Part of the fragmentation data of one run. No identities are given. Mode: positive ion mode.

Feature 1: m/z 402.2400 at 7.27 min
strong (>30%): 385.3297 357.3425 384.4086 339.3680
medium (5-30%): 356.3577 318.3265 383.4228 266.3027 367.3463 267.2553 370.2692 328.3803
weak (<5%): 346.2266 327.2896 319.3580 358.3396 293.2815 300.3231 281.3398 302.7106 113.1499 183.0143

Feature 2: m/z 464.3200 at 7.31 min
strong (>30%): 446.4913 388.4088 401.4010 419.3690 447.4201 352.4167
medium (5-30%): 406.4648 432.4664 123.1149 390.4117 404.3954 383.4467 387.4230 362.3256 351.3759 428.4185 391.3724 113.0632 389.3978 376.4360 260.2454 274.3260

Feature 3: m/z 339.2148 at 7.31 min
strong (>30%): 263.1610 163.0723
medium (5-30%): 339.2122 245.1507 309.2021 303.1942
weak (<5%): 293.1713 233.1504 140.1430 201.0540 307.0954 123.1166 239.1250 209.1141 321.2044 109.1009 251.1993 107.0491 123.0803

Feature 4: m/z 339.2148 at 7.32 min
strong (>30%): 263.2581
medium (5-30%): 303.3518 264.0015 309.3634 293.3478 281.3423 283.3206
weak (<5%): 266.2809 320.6735 237.2795 221.2716 311.3878 195.2000 209.2069

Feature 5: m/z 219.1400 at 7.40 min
strong (>30%): 191.2108 177.2216 161.1627 149.0952 173.2246 163.1591 159.1807
medium (5-30%): 123.0724 113.1070 145.1105 161.8859 151.0837 191.9933 111.0835
weak (<5%): 163.8751 127.1508 109.9369 93.0885 68.9830 137.9960 123.9281

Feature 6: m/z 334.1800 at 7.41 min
strong (>30%): 250.1181 334.1767
medium (5-30%): 306.1806
weak (<5%): 222.1230 316.1902 316.2208

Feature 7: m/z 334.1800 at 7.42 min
strong (>30%): 250.2514
medium (5-30%): 316.3607 306.3280 251.2406 317.3414
weak (<5%): 302.3192 278.3112

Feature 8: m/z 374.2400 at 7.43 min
strong (>30%): 318.2896 356.3511 329.2765 292.2852
medium (5-30%): 311.3624 332.3290 291.2533 357.3531 290.3039 328.2943 313.3268 300.2835 314.3877
weak (<5%): 339.2357 123.1571 317.3618 346.3111 293.3119 252.1603 338.3246 310.3499 169.1493

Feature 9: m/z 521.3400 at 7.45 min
strong (>30%): 503.4537 463.4904 445.4574 444.4031 376.4250 457.4634 409.4217 377.4284
medium (5-30%): 388.4700 462.7050 461.4937 504.4916 408.4933 489.5429 485.4699 458.5198 442.5208 476.4672 434.4689 215.1611 123.1616 181.2180

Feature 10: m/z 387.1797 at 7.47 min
strong (>30%): 105.1398 281.2303
medium (5-30%): 127.0903 263.2317 265.3156 119.0950 233.2222 281.8524 369.3738
weak (<5%): 97.1030 145.1308 203.1853 245.2652 109.1000

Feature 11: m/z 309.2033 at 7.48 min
strong (>30%): 251.1971 277.3217 239.2454 273.2801 221.2505 293.0749
medium (5-30%): 195.1953 149.1814 225.0466 165.2153 300.2290 271.9093 300.8665 252.2394 129.0391 151.1900

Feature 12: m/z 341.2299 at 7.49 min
strong (>30%): 309.3506
medium (5-30%): 305.3785 277.3379 281.2892
weak (<5%): 257.2826 123.0938 306.1510 285.0058

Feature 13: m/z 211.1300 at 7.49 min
strong (>30%): 193.1889
medium (5-30%): 147.1240 153.1338 175.1593 194.0030 137.1111
weak (<5%): 127.1446 169.2062 165.1587 123.1666 183.2125 109.1477 167.1672 83.1011 179.1549 166.2099 154.1907

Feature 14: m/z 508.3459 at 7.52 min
strong (>30%): 433.3895 451.4747 491.4819
medium (5-30%): 409.4168 446.4902 449.4810 408.4824 464.4470 477.4121 397.3791 450.6888 369.4244 492.4601 473.4624 215.2564 500.4115 350.3558 435.4334 463.6956 156.0340 336.3301 377.4334

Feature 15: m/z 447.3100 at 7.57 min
strong (>30%): 429.4254 415.3717 345.3324 402.3519 431.2522 371.3976 344.2550
medium (5-30%): 353.3490 430.3659 387.3803 389.3811 428.4264 401.4314 374.4541 411.4301 293.3546 360.3246 269.2227 384.3102 388.3755 363.3225 400.3360

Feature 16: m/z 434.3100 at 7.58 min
strong (>30%): 292.2014 115.0752 105.0698 143.0699
medium (5-30%): 106.0731 392.2536 374.2434 416.2879 121.0647 332.2330 366.1942 107.0767 122.0676 389.1868
weak (<5%): 97.0648 350.2066 99.0438 416.1695 268.1266 95.0846 364.1773 148.0676

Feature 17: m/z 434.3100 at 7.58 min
strong (>30%): 389.3842 392.4196 416.4511
medium (5-30%): 292.3546 371.3773 388.4351 417.3382 374.3939 353.3592 123.1344
weak (<5%): 402.3306 376.4336 143.0723 393.1818 399.4820 390.4055

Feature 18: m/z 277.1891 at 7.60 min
strong (>30%): 245.1505 149.0594 217.0855
medium (5-30%): 149.0230 259.1324 137.0959 259.2051 217.1219 189.0908 203.1179 231.1382 123.0801 109.1010 233.1501
weak (<5%): 219.1735 121.1012 155.0697 219.1369 189.1273 121.0284 231.1011 259.1647

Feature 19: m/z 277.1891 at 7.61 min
strong (>30%): 259.3048 245.2571 217.2130 149.0885
medium (5-30%): 219.2242 203.1634 231.2622 205.0361 249.1285 154.9920 181.2090 221.1881 235.2559 189.1856 193.2057
weak (<5%): 123.1031 179.1665 217.9954 177.2068 139.0824 121.1491 246.1551

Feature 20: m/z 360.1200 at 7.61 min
strong (>30%): 342.3235 343.3110 297.3079 341.3956 315.3518
medium (5-30%): 277.1887 302.2955 314.3798 279.3015 140.1273 328.3408 123.1360 300.3727 325.3611 276.2588 155.1118 246.2805 345.3997 299.3675 316.3142 169.1973 296.3433

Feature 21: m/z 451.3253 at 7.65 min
strong (>30%): 388.4275 406.3379
medium (5-30%): 433.4491 434.4103 393.3771
weak (<5%): 375.4071 407.0713 381.4334 419.3770 340.2012 391.3603 277.2609

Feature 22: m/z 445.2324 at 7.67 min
strong (>30%): 429.2762 427.5090 428.4072
medium (5-30%): 386.4118 399.6519 371.4435 185.2254 311.3077 387.4459 123.1209 329.3802 253.3101 140.1718 384.4403 369.4297 313.2990 265.2952 255.2767 281.3207 254.2697 361.3983 411.4384

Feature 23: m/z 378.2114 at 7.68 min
strong (>30%): 294.1364 239.1971 294.1889 292.2018 303.1887 360.2571
medium (5-30%): 248.1606 360.1932 359.2491 140.1072 127.0721

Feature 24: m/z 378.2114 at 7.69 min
strong (>30%): 360.3707 277.3313 361.3338
medium (5-30%): 359.3874 294.2969 248.2254 266.3044 332.2965 333.4003 315.3528 239.2773 342.3210 304.3659 97.1143 125.0978 113.1044 292.3577 295.2989 262.3192 318.3467
weak (<5%): 319.3572 139.1447

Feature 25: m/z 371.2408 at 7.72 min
strong (>30%): 353.4207 326.3103 239.2694
medium (5-30%): 339.3695 354.3628 253.2876 181.1303 327.3611 313.3748 308.3798 315.3833 183.1950 259.2036 355.2477 335.3490 123.1309 195.1630 106.1326 287.2953 283.2963 269.2871 295.2997

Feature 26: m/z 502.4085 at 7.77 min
strong (>30%): 389.4522 140.1754 484.5347
medium (5-30%): 485.5135 116.0474 470.5595 487.6720 439.5210 457.5343 428.5110 390.4422 483.7455 444.5138 467.5509 376.4467 442.4741 421.4657
weak (<5%): 443.4632 386.4344 423.3926 414.5081 385.3806

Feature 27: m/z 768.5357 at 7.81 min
strong (>30%): 750.9354 751.6437 752.6414 652.6461 708.4612 687.6882 734.4706 518.7099
medium (5-30%): 710.4838 534.5391 656.7078 546.6180 336.3611 510.3689 550.4824 725.0282 372.2963 680.5192 738.8358 685.6809 580.5745 400.4026

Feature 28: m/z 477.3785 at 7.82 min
strong (>30%): 376.3940 377.3978 364.3811
medium (5-30%): 365.3716 378.3788 459.4831 432.2434 337.3739
weak (<5%): 460.4578 419.4542 414.6533

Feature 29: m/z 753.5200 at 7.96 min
strong (>30%): 377.4519 378.4430 376.4475
weak (<5%): 379.4345

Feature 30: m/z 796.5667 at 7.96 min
strong (>30%): 779.0140 333.1035 515.4146 430.4852 604.6166 562.8705 611.7293 684.5046 510.4800 760.5802 706.1388 552.7986 529.4819 732.5823
medium (5-30%): 686.1538 655.8970 735.7662 558.2441 761.5977 650.9218 293.0834 363.6783

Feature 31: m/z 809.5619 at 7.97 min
strong (>30%): 434.4323 376.3861 416.4100
medium (5-30%): 809.5555 777.8162 791.7999 589.5936 749.6924 805.3530 677.7821 565.5377 377.3843 427.4228 715.6467 781.7894 361.3515 395.2033 415.3707 732.7439 577.6152 667.6075 354.4355

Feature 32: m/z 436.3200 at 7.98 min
strong (>30%): 377.3680 419.3809
medium (5-30%): 376.3855 418.4520 378.3277
weak (<5%): 324.3914 391.2582 379.7975

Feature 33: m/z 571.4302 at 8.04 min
strong (>30%): 124.1541 195.1299
medium (5-30%): 376.3794 139.1541
weak (<5%): 153.1989 553.5037 122.1112 383.6788 377.3983 390.4442

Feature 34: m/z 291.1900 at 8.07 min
strong (>30%): 273.3054 209.2394
medium (5-30%): 274.3313 255.2920 163.1957 231.2857 149.1443 249.3112 235.2867 218.2686 217.2033 205.2119 247.2585
weak (<5%): 135.1750 207.1198 165.2117 167.1236 137.1423 261.3268 181.2169 259.3200 159.1722

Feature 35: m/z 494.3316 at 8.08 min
strong (>30%): 307.3686 119.1439 376.4351 381.3868 476.4233 382.4409
medium (5-30%): 377.3824 477.4678 448.8445 379.4471 434.9814 451.4087 460.5392 485.7460 439.4767 354.3698 417.1743 378.4371 474.5547 326.3437 403.7265
weak (<5%): 348.3810

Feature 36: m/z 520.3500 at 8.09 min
strong (>30%): 460.4539
medium (5-30%): 145.1532 503.4981 377.4498 379.3931 462.6946
weak (<5%): 457.3814 488.4262 492.5798 485.5312 461.4657 409.7587 311.3644 467.4591 412.0588 380.3828 484.6921 365.3858 474.6568 490.6826

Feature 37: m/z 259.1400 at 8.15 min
strong (>30%): 203.2514 241.2732 136.9795
medium (5-30%): 213.2629 138.0868 149.1765 175.1103 223.1497
weak (<5%): 173.2071 139.1117 187.1385 204.2452 189.9283 198.1207

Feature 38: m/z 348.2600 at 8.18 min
strong (>30%): 264.2954 306.3419 163.1808 292.2924
medium (5-30%): 331.3147 265.2088 274.2962 181.2141 288.0193 266.1420
weak (<5%): 296.1540 275.2414 289.1790 192.2043 258.3057 293.1925 276.2347 313.3523 284.2875 135.1280 173.1276 278.1134

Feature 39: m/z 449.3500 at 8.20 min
strong (>30%): 376.2588 449.3474
medium (5-30%): 377.2620
weak (<5%): 404.2903

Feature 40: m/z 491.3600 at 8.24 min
strong (>30%): 376.4555
medium (5-30%): 116.0829 433.5077
weak (<5%): 377.4405

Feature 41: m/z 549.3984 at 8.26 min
strong (>30%): 531.6101 376.4444
medium (5-30%): 174.1515 377.4136
weak (<5%): 530.5800 532.6879 174.8214

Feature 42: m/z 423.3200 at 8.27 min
strong (>30%): 378.2643
medium (5-30%): 377.2620 423.3205

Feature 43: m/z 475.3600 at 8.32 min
strong (>30%): 376.2589 100.1119
medium (5-30%): 475.3604
weak (<5%): 140.1431

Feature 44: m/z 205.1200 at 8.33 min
strong (>30%): 177.1972 187.2336 149.1553
medium (5-30%): 135.1310 161.1554 175.2155 188.1289
weak (<5%): 164.0777 137.0523

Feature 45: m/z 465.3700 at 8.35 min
strong (>30%): 377.4425 376.4428 378.4562
medium (5-30%): 447.5203 407.4497 402.4595 448.7305 433.6547
weak (<5%): 391.4360 379.2866 405.4825 409.3081 408.4267

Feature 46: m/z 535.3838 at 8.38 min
strong (>30%): 142.1223 160.1328
medium (5-30%): 376.2589

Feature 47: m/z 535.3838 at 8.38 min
strong (>30%): 517.5232 376.3969
medium (5-30%): 160.1588 142.1432 377.0536
weak (<5%): 518.2036

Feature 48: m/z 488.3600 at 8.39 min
strong (>30%): 376.3852 113.1181 470.3631
medium (5-30%): 362.1914 374.2365 471.4340 425.2676 428.4538
weak (<5%): 377.3606 391.4666 453.4167 386.3990 299.7669 443.3912 456.4720 401.8256

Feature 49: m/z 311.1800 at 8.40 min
strong (>30%): 195.1899
medium (5-30%): 237.2677 275.3350 251.3123 265.2961 211.2249 294.3307 255.3224
weak (<5%): 195.9169 169.0448 292.3470 181.2044 197.1696 109.0829

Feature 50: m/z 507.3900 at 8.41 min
strong (>30%): 395.3765
medium (5-30%): 132.1549 489.4741 376.3830 368.3666 490.4016
weak (<5%): 353.3982 395.9871 140.1190 447.4614 449.4768

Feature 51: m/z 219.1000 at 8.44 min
strong (>30%): 201.1902 135.1332
medium (5-30%): 134.1003 149.1232 202.1086
weak (<5%): 210.1688 209.0987 211.1222 149.9331 107.0878

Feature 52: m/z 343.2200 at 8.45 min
strong (>30%): 325.2782 260.3196
medium (5-30%): 286.3167 283.3376 258.2787 243.0805 269.2977 285.3105 225.2212 299.3586 326.1696 301.3445 328.3786 189.2448 311.3260 287.2580 267.3351 240.2899 185.1629
weak (<5%): 223.2709 273.2979 149.1793

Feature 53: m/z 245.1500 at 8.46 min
strong (>30%): 227.2600 217.2181 187.2418
medium (5-30%): 149.1367 175.2132 173.2112 123.0792 162.1758 213.2222 204.2035 228.2740 171.1967
weak (<5%): 200.2522 147.1434 93.1252 169.1045 217.8899 155.0666

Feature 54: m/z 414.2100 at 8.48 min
strong (>30%): 396.4707 397.3720 395.4314
medium (5-30%): 339.4179 312.3850 379.4337 311.2155 313.3692 378.4495 340.3741 353.3448 382.4537 255.2967 368.3949 343.3937 354.4150 366.3539 297.3641 352.7276 280.2341 398.0773 285.3284

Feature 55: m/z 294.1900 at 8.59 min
strong (>30%): 219.1902 192.2291

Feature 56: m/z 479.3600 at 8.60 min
strong (>30%): 376.4079 461.4811
medium (5-30%): 366.4078
weak (<5%): 379.4660 447.5397 421.4883 419.4765 363.3528 406.4911 449.4838 433.4171 225.1471 305.3570 460.6765 361.2852

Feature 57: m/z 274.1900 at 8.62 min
strong (>30%): 218.1569
medium (5-30%): 219.0806 257.2540 259.8580
weak (<5%): 187.1988 258.0783

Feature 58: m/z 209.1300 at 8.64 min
strong (>30%): 126.1033 125.0980 153.1706
medium (5-30%): 192.1655 135.1577 166.9902 149.1482 192.9932
weak (<5%): 133.1769 108.1366 86.1123

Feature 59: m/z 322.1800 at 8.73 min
strong (>30%): 304.3318 303.3371 290.3567
medium (5-30%): 238.2106 248.2514 305.3276 193.0018 313.3745
weak (<5%): 249.1350 149.1467 234.2933 123.1456 247.2719 275.3423 261.3083 287.3498 289.3300 263.2895 288.3466

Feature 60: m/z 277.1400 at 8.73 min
strong (>30%): 259.2392
medium (5-30%): 259.8474 149.1525
weak (<5%): 177.2070 181.2149

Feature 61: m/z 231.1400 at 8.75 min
strong (>30%): 175.1584 189.2270 213.2313 161.2053 149.1385 203.2132
medium (5-30%): 187.2346 95.1231 133.1769 214.0774 171.1534 147.1535
weak (<5%): 169.2029 188.0761 142.9101 204.0210 88.1104

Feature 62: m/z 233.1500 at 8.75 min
strong (>30%): 215.1966 135.1048 149.1497
medium (5-30%): 205.1893 215.9731 187.1633 175.2223 163.1890 173.1395 191.1889 189.2182
weak (<5%): 161.1695 135.9316

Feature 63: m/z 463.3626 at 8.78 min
strong (>30%): 376.3844 377.3995
medium (5-30%): 446.4784
weak (<5%): 334.9045 445.5163 378.2868 447.5108 408.3989 429.3977 414.0622

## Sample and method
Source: Homo sapiens
Instrument: LTQ Orbitrap Velos
Sample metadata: material: primary human airway epithelial cells; treatment: mock infection; method: lipidomics LC-MS/MS positive mode, HSS T3 column, LTQ Orbitrap Velos; time: 12 h
Data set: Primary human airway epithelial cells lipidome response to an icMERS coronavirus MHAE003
